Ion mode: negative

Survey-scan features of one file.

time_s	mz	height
293	703.126	8.2e1
293	480.977	5.8e1
293	445.118	4.6e1
293	149.027	2.8e1
293	871.971	2.8e1
293	498.952	2.6e1
294	441.005	1.7e2
294	876.974	3.8e1
294	875.986	3.5e1
295	351.165	1.1e2
295	577.153	2.6e1
295	564.942	2.5e1
296	1133.082	1.2e2
296	619.070	6.4e1
296	1132.087	5.8e1
296	260.896	5.2e1
296	239.059	3.3e1
297	133.011	7.4e2
297	223.302	2.8e2
297	115.004	1.8e2
297	164.049	1.8e2
297	179.073	1.7e2
297	482.968	8.7e1
297	1129.082	7.7e1
297	1128.105	5.0e1
298	533.176	4.5e1
298	246.940	2.0e1
299	162.895	1.2e2
299	160.894	7.8e1
299	159.895	7.7e1
299	156.896	7.0e1
299	164.897	6.7e1
299	161.896	5.2e1
299	158.895	4.5e1
299	250.945	3.7e1
299	116.932	3.7e1
299	248.944	3.2e1
299	115.922	2.7e1
301	389.133	6.8e1
301	189.020	5.2e1
